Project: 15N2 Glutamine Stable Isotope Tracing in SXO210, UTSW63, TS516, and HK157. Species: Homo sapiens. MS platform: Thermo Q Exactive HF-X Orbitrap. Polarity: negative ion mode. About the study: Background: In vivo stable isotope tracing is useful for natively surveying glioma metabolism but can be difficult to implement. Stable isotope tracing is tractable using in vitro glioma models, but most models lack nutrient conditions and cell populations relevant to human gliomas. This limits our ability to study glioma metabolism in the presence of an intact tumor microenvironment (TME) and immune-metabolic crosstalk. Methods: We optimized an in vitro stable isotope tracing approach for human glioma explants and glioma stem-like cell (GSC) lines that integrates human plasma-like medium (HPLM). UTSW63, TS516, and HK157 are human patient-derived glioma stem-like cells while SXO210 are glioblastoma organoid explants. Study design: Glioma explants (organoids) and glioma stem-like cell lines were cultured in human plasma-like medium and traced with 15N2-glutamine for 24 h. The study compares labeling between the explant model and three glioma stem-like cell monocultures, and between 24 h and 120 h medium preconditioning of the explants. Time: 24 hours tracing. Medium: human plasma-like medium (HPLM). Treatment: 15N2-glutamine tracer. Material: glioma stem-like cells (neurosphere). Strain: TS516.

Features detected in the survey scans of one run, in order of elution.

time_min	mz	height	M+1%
7.30	196.900	5.4e4	-
7.30	118.951	4.9e4	-
7.30	278.903	4.9e4	-
7.30	240.908	4.3e4	-
7.32	179.056	4.4e5	9
7.32	85.029	8.8e4	-
7.32	74.962	6.7e4	-
7.32	153.017	4.9e4	-
7.32	168.993	4.0e4	-
7.34	119.947	8.1e5	-
7.34	187.097	3.6e5	11
7.34	198.015	2.2e5	-
7.34	224.856	5.5e4	-
7.34	254.884	5.1e4	-
7.34	262.872	4.1e4	-
7.36	202.019	1.3e5	-
7.36	116.928	7.0e4	-
7.36	157.006	4.1e4	-
7.36	304.940	4.0e4	-
7.36	199.971	3.9e4	-
7.36	92.929	3.9e4	-
7.38	72.993	7.2e5	-
7.38	170.997	6.4e5	-
7.38	88.040	3.9e5	-
7.38	139.984	1.4e5	-
7.38	132.946	8.4e4	-
7.38	214.974	8.3e4	-
7.38	157.013	5.1e4	-
7.38	255.016	4.7e4	-
7.38	216.000	4.3e4	-
7.38	198.892	4.2e4	-
7.38	214.866	4.0e4	-
7.40	88.004	7.8e5	-
7.40	225.019	4.8e5	-
7.40	141.020	8.8e4	-
7.42	252.038	1.6e5	-
7.42	188.009	8.8e4	-
7.42	140.002	6.0e4	-
7.42	144.030	4.8e4	-
7.42	100.985	4.7e4	-
